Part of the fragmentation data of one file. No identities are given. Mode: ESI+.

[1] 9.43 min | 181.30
112.72:9 119.02:37 120.85:5 123.00:7 125.04:8 134.09:6 135.00:6 135.87:48 136.94:15 138.02:13 139.91:6 151.85:9 152.92:14 153.92:19 155.06:8 160.34:32 161.95:25 162.93:58 163.98:24 164.90:100 168.77:6 171.59:8

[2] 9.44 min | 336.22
120.88:4 153.00:2 155.94:3 160.92:3 163.92:14 172.91:7 174.84:4 198.04:3 198.99:100 199.95:7 204.97:11 216.04:22 216.99:4 239.10:2 267.00:2 276.04:19 277.03:6 294.07:7 301.23:2 317.02:10 318.08:13 319.03:15

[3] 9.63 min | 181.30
112.70:6 118.88:23 121.02:4 122.95:5 124.85:4 135.90:31 136.86:10 138.00:6 140.01:4 151.84:6 153.05:5 153.96:15 155.00:5 160.46:37 161.91:10 162.96:39 163.93:15 164.93:100 168.27:4 169.22:7 171.39:5 171.96:9

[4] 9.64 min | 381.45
139.96:26 156.12:38 223.06:14 232.95:28 234.93:23 245.06:17 251.06:18 252.09:15 260.01:18 261.76:19 264.07:13 265.11:15 267.07:26 283.09:18 290.09:24 313.91:36 321.04:16 336.20:20 362.05:64 363.03:69 363.97:100 365.18:20

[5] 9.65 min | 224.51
94.76:3 134.00:3 152.01:4 153.90:2 155.95:21 165.02:2 176.90:3 178.01:5 178.97:2 181.94:2 183.10:1 194.86:2 195.95:1 197.01:2 205.88:100 206.90:29 207.90:2 214.91:1 215.51:2

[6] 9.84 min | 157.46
70.85:2 73.89:10 74.91:2 96.83:4 97.84:1 98.75:1 111.96:100 112.88:19 113.87:19 129.82:3

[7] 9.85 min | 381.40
155.85:23 190.93:22 232.94:21 233.86:17 234.97:40 245.95:22 250.92:24 260.04:19 261.89:16 265.12:23 266.14:16 267.05:22 283.02:15 290.02:18 313.89:16 334.86:26 335.91:14 338.24:14 362.11:65 363.06:64 363.98:100 365.24:28

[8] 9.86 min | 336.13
120.90:5 155.96:2 160.96:3 163.95:13 173.02:5 174.76:6 197.98:3 199.03:100 200.00:3 204.93:11 206.00:2 216.02:22 217.02:2 238.93:3 250.96:3 267.06:4 276.08:18 277.11:7 294.14:6 317.03:7 318.19:17 319.06:13

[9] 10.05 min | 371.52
117.95:24 119.00:2 155.91:1 192.02:1 199.11:1 223.91:4 254.13:100 255.06:21 257.08:2 326.15:1 352.13:5 353.03:5 354.10:4

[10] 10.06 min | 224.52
94.72:3 95.85:2 111.92:1 151.93:3 153.98:1 155.93:26 165.11:2 176.93:1 177.93:4 179.10:2 181.96:2 183.05:1 194.99:2 197.00:2 205.84:100 206.89:29 208.04:2 215.48:1

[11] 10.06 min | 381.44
140.00:40 155.95:23 233.98:19 235.13:24 246.04:16 247.84:12 251.17:13 260.13:19 261.92:19 263.10:12 265.04:14 266.07:17 282.98:23 297.89:14 313.92:21 335.02:19 335.82:12 337.20:13 351.89:13 362.17:40 363.14:100 364.03:88

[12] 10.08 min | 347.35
180.92:8 185.13:5 196.86:100 203.20:6 204.02:6 232.92:8 235.96:8 257.01:6 259.05:11 261.01:5 276.29:8 281.20:10 284.01:7 302.31:19 304.35:27 311.35:5 317.95:11 320.04:15 329.17:32 329.94:18 330.45:5 330.98:24

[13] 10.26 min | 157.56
69.93:1 70.77:3 72.78:2 73.89:17 74.90:10 96.83:2 97.82:2 98.73:6 99.85:1 101.94:1 111.89:30 112.90:70 113.83:100 114.84:2 115.88:1 130.86:4 131.80:4 139.00:1

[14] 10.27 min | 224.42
94.72:3 95.97:1 133.86:7 134.97:1 151.95:4 154.06:1 155.95:35 165.03:2 176.87:3 178.00:5 179.04:3 182.00:2 183.02:1 195.02:3 196.01:1 197.03:2 205.02:3 205.88:100 206.87:34 208.05:2 215.02:1 215.57:3

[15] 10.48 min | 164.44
59.97:5 60.91:6 94.96:8 104.96:5 118.03:7 118.94:28 119.79:43 121.01:11 121.93:34 122.89:12 132.90:5 133.83:6 134.87:8 135.92:14 136.92:22 142.65:29 144.99:6 145.96:97 146.88:100 151.62:21 152.45:7 154.52:6

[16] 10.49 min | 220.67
89.92:4 103.93:10 116.87:69 117.93:5 120.04:2 121.92:2 132.84:33 133.75:2 134.68:4 149.07:2 151.84:4 158.79:2 160.86:15 173.99:3 174.96:7 175.98:100 176.90:12 200.05:3 201.99:20 202.96:22 204.00:3 211.14:2

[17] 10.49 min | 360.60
155.92:5 162.84:5 179.91:2 207.86:3 212.85:7 213.94:28 217.01:4 226.04:2 228.91:2 242.10:2 244.09:5 244.98:28 246.04:4 262.08:4 289.00:3 291.87:6 317.06:2 324.96:100 341.11:11 342.16:24 343.13:18 344.15:3

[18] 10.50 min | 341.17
159.00:6 164.00:3 186.94:5 187.81:2 189.01:2 213.16:28 226.03:9 227.88:6 230.91:40 244.33:6 259.16:3 271.16:3 282.05:4 286.59:3 297.01:3 298.07:4 300.45:3 313.22:6 314.08:24 323.21:30 324.04:100 324.97:4

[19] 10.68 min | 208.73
78.79:2 83.95:5 120.89:3 122.78:6 124.83:17 136.02:2 138.96:2 139.91:48 152.88:5 162.01:2 163.06:2 163.90:5 164.91:2 165.92:9 166.89:3 179.97:3 181.03:30 189.90:100 190.94:25 191.97:15 198.94:2 199.54:2

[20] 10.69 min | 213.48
83.83:5 115.88:1 151.88:49 152.88:2 153.86:2 155.00:5 166.92:2 167.97:1 172.03:1 184.08:2 191.95:3 192.48:2 194.13:3 194.98:100 196.01:15 196.97:10

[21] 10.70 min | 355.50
146.93:10 156.01:9 207.86:88 208.94:6 226.05:6 227.07:8 239.19:11 250.17:7 263.98:8 264.92:10 284.97:7 292.06:7 298.19:8 308.80:8 310.14:11 312.18:10 324.24:9 325.93:6 336.08:43 337.01:100 338.06:52 339.15:10

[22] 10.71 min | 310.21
151.23:25 176.22:19 184.17:35 193.11:30 198.04:31 209.04:11 210.69:28 215.08:27 225.14:12 229.99:36 238.67:13 239.45:23 253.85:11 266.36:52 268.07:17 280.11:100 284.96:12 290.65:35 292.13:98 293.22:15 295.44:37 296.22:12

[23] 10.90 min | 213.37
83.83:5 115.99:1 151.89:48 152.89:1 154.00:1 154.91:2 166.99:2 167.92:1 171.03:1 171.95:1 184.05:2 184.91:1 192.24:4 193.98:4 194.97:100 195.98:11 197.00:6

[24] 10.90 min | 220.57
89.89:3 103.91:8 116.84:60 118.05:4 119.02:3 132.85:38 134.00:2 134.80:2 150.88:2 151.85:4 158.87:4 160.04:3 161.01:14 175.04:6 176.04:100 177.07:15 179.18:2 190.82:2 202.00:19 203.07:20 204.01:3 211.05:3

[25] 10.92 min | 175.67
59.88:23 89.82:1 111.90:4 113.91:2 114.90:2 115.92:21 128.93:9 129.97:18 131.93:2 139.94:8 146.98:1 156.97:100 157.98:41 158.98:10 163.31:2 166.35:4

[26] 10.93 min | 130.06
57.97:1 59.75:13 69.87:74 70.89:4 72.05:8 83.89:100 84.90:3 87.88:14 99.95:3 100.76:7 110.99:19 111.96:28 112.94:6

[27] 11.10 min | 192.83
61.82:3 62.73:3 122.86:3 124.83:5 147.00:2 149.95:1 162.03:4 162.86:1 163.99:2 164.89:2 173.92:100 174.92:26 175.95:1 183.03:10 183.83:1

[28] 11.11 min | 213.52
83.86:6 115.82:2 151.91:46 152.90:2 153.90:2 154.91:5 167.99:1 171.98:1 192.40:3 194.07:1 194.98:100 195.98:17 196.95:12

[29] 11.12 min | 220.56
90.02:5 103.86:9 116.85:78 117.97:9 118.99:5 132.83:34 134.14:4 134.92:5 149.06:3 151.90:4 158.92:5 161.03:15 162.01:3 174.08:4 174.92:6 175.97:100 176.95:22 192.11:3 201.99:13 202.99:25 205.12:4 211.14:4

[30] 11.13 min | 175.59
59.83:24 71.82:1 89.87:1 111.98:4 113.96:1 114.87:3 115.88:22 128.94:9 130.00:18 130.88:1 140.06:9 147.02:1 154.38:2 156.99:100 157.97:43 158.96:17 163.26:3 165.92:1 166.53:3

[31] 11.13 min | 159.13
69.85:22 96.94:1 97.95:1 111.91:100 112.98:27 113.94:1 114.88:48 115.89:36 117.02:1 130.05:3 131.10:2 139.98:8 140.97:21

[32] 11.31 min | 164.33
59.80:10 60.93:10 102.85:12 103.89:8 104.81:8 106.97:7 117.99:7 118.97:12 119.84:33 120.87:14 121.92:30 123.00:5 132.86:11 134.77:10 135.93:13 136.99:11 142.71:21 144.90:43 145.99:100 146.97:43 151.68:24 153.95:9

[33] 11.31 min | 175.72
59.81:25 71.78:1 111.89:4 113.96:2 114.87:3 115.93:21 128.95:8 129.94:16 130.93:1 139.95:6 146.98:2 156.99:100 157.95:44 158.96:8 163.25:2 166.24:5

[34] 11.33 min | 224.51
94.74:4 95.80:2 111.94:2 133.87:2 151.90:5 153.85:3 155.89:14 164.98:2 176.95:2 177.96:6 179.11:3 181.94:2 182.90:1 194.94:3 196.03:2 197.14:3 205.01:2 205.88:100 206.94:35 207.96:2 214.39:2 215.28:3

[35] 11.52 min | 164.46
94.86:4 104.86:5 107.92:4 118.01:5 118.97:22 119.77:33 120.91:9 121.89:25 122.97:18 132.85:4 133.95:3 134.75:5 136.00:12 137.03:9 142.52:4 143.06:20 145.94:61 146.88:100 150.04:3 151.78:24 152.39:12 154.69:11

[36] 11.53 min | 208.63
83.79:2 120.91:4 122.78:7 124.77:19 136.02:4 137.12:2 138.99:3 139.92:74 151.01:2 153.05:3 161.99:4 163.88:7 165.10:3 165.96:9 166.86:2 179.95:3 180.92:38 189.83:100 190.91:33 191.95:25 198.68:4 199.78:2

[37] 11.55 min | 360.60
117.97:4 156.07:5 162.89:4 180.02:8 188.97:3 212.77:8 213.90:29 229.02:3 243.11:3 244.10:6 245.03:43 246.03:11 271.07:3 291.97:7 323.14:3 324.91:100 326.09:4 341.19:7 342.11:27 343.08:18 344.09:4 351.92:3

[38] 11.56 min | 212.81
125.96:79 137.07:100 184.19:27 195.09:4 196.11:65

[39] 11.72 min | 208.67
84.02:3 109.85:2 120.86:5 122.76:7 124.84:18 135.93:3 138.86:2 139.92:65 147.95:2 152.94:4 161.96:4 164.01:5 165.90:10 166.89:2 177.91:2 181.01:36 187.47:2 189.87:100 190.87:29 191.98:25 196.64:2 199.23:3

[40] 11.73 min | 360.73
155.89:8 162.86:4 179.98:3 203.99:6 212.84:11 213.95:26 217.07:5 229.00:3 244.00:4 244.99:43 246.05:5 291.88:8 292.96:3 314.06:3 324.18:3 324.92:100 326.07:3 341.20:5 342.08:42 343.01:23 344.16:4 350.91:3

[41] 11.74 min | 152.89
71.03:4 80.90:5 81.77:5 103.97:4 105.89:36 106.96:6 107.77:12 108.93:14 109.84:38 110.83:72 119.98:4 123.05:4 123.91:11 125.11:9 128.93:22 133.21:3 133.99:73 134.85:100 135.92:4 136.89:5 140.49:5 143.21:8

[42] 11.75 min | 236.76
109.90:8 110.94:7 117.96:25 118.95:29 119.96:6 132.89:15 148.86:100 149.87:7 161.98:4 162.97:14 165.95:13 166.99:20 176.90:13 191.01:6 191.94:45 192.99:7 208.07:16 209.03:6 217.98:10 219.03:13 220.05:3 226.80:3

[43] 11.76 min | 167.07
94.86:1 97.09:1 108.20:1 109.88:84 110.92:100 120.06:5 120.94:2 137.97:24 138.87:31

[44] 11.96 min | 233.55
85.88:7 96.71:7 103.90:27 117.92:13 129.98:10 172.07:8 172.99:21 174.01:6 175.04:10 186.98:30 188.05:8 189.04:11 191.01:8 197.00:6 205.06:38 206.08:8 209.98:5 214.21:9 214.98:100 216.02:34 217.06:8 223.83:21

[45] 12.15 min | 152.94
69.89:3 105.84:14 106.90:5 107.98:5 108.90:6 109.86:44 110.81:100 111.80:17 120.97:3 122.11:3 122.99:7 123.94:7 125.05:4 127.76:3 128.78:30 129.78:7 133.94:44 134.90:84 135.97:7 140.35:4 143.29:6 143.86:3

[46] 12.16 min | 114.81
67.85:9 68.96:8 69.90:20 70.84:1 71.98:3 72.88:1 78.88:18 85.81:100 86.92:5 95.96:36 96.86:13 97.97:2 99.84:2 100.87:2 102.29:1 103.95:3 106.15:3

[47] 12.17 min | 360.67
155.91:6 163.01:6 179.87:6 189.16:9 204.08:5 207.09:6 212.76:14 214.04:56 217.09:6 244.23:17 245.11:50 246.14:10 291.98:17 292.89:6 314.16:6 324.87:100 327.38:5 341.17:25 342.13:65 343.14:49 344.00:7 350.93:8

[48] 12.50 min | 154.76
59.88:32 69.99:15 71.84:30 94.88:85 96.06:13 97.92:8 108.00:9 108.96:13 109.84:45 110.94:12 112.01:28 112.94:10 124.03:25 125.92:38 126.98:55 133.64:8 135.93:100 136.96:38 137.96:27 141.88:16 142.48:22 145.20:13

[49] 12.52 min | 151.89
81.03:1 88.91:15 92.86:11 94.95:1 106.90:14 108.94:21 110.04:3 122.95:15 123.95:1 132.93:100 133.93:12 134.91:36

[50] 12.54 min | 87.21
58.86:14 68.91:100 69.96:56 70.86:10 83.82:5

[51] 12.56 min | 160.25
56.79:21 71.93:3 90.78:100 91.91:20 98.91:2 100.02:3 101.91:16 102.93:95 104.00:5 112.93:7 114.00:6 114.98:5 117.02:5 118.06:2 118.98:3 130.91:7 131.94:7 132.93:4 140.98:3 141.91:17 143.05:12 147.84:8

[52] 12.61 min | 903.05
477.32:8 548.83:13 713.01:8 766.76:10 833.26:10 834.04:13 834.67:12 835.24:7 835.86:7 855.78:12 856.75:31 857.63:16 858.32:7 867.39:8 867.91:7 869.53:9 878.70:12 879.61:9 883.65:61 884.76:100 885.86:57 886.75:16

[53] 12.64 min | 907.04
610.42:13 718.36:12 779.77:11 791.59:11 805.09:12 816.02:12 831.72:14 832.27:22 833.28:11 841.09:16 862.51:37 865.41:14 870.00:15 871.22:25 876.97:17 882.59:12 883.58:10 887.39:27 888.04:44 888.66:100 889.35:64 890.40:29

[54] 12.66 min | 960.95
659.50:13 815.38:42 869.55:17 870.54:22 878.50:13 890.91:15 893.04:13 893.59:13 896.37:15 899.52:32 914.73:21 916.36:19 917.08:18 929.13:28 930.48:35 931.42:33 933.22:13 941.42:28 942.52:60 943.33:100 944.03:25 946.01:51

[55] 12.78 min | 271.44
158.04:1 166.89:2 194.00:1 201.03:1 202.98:5 210.03:3 211.02:17 212.05:4 213.15:4 224.95:100 226.05:2 228.07:2 229.03:1 237.11:1 239.02:12 240.01:1 252.11:15 253.09:38 254.06:13 255.01:7 257.00:8 262.92:2

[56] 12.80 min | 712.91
513.40:15 525.22:18 550.08:17 565.21:30 566.25:17 593.31:37 594.27:22 596.27:16 627.40:19 628.01:71 629.00:32 643.84:35 651.14:23 665.39:21 667.24:91 668.19:39 669.12:19 689.32:22 693.26:95 694.23:100 695.19:70 696.15:19

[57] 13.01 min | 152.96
69.91:2 80.91:2 81.94:4 95.73:2 103.99:4 105.85:30 107.02:2 107.92:12 108.94:6 109.83:18 110.83:48 122.96:5 124.13:6 124.88:6 128.93:13 130.89:2 131.99:3 133.88:37 134.90:100 140.67:3 143.23:8 144.03:3

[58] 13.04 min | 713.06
475.27:14 505.14:11 505.91:10 508.91:19 528.14:9 529.41:8 591.98:19 597.04:41 627.98:78 630.01:10 638.08:32 651.13:14 666.05:20 667.29:51 668.21:31 669.17:28 682.13:11 693.23:30 694.03:100 695.04:82 696.09:56 696.89:16

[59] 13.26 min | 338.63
122.95:2 142.01:3 149.08:3 156.03:5 163.08:3 170.05:3 177.12:3 184.12:5 191.08:3 198.12:5 205.14:2 212.16:6 226.16:6 240.20:6 254.15:6 268.28:5 282.18:5 303.25:51 304.28:6 320.11:4 321.22:100 322.25:10

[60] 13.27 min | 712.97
511.21:29 522.37:16 525.15:18 532.03:17 564.18:23 565.02:33 566.41:16 583.77:17 627.88:65 644.15:29 665.22:16 665.96:40 666.85:25 667.38:31 668.19:29 669.19:52 670.19:22 677.37:18 693.32:62 694.14:100 695.23:56 696.20:25

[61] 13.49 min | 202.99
69.86:9 73.86:96 85.95:3 89.77:3 99.91:17 112.64:3 114.00:5 115.89:6 117.92:15 124.94:15 125.88:11 129.02:6 130.08:4 142.95:24 156.99:5 158.00:9 159.90:3 173.88:6 185.00:100 186.01:22 191.97:25 194.31:4

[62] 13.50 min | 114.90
68.92:19 69.99:100 78.97:23 85.90:75 86.82:2 92.07:23 96.01:31 96.88:58 97.96:5 100.92:26 111.89:25

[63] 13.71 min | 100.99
54.87:17 55.70:41 56.68:7 58.95:7 72.01:23 73.00:2 82.75:100 84.04:5 84.86:39 88.42:7 89.27:58 89.91:15

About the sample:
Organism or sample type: Streptomyces coelicolor
Instrument: LTQ FT
Preparation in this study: nanoDESI-MS directly from colonies on agar; polar and non-polar extraction solvents; LTQ FT instrument.
Method: nanoDESI-MS polar
Material: colony on agar
Time: day 3
Treatment: HYM signaling metabolite
Project: Streptomyces coelicolor vs. bacterial signaling molecules
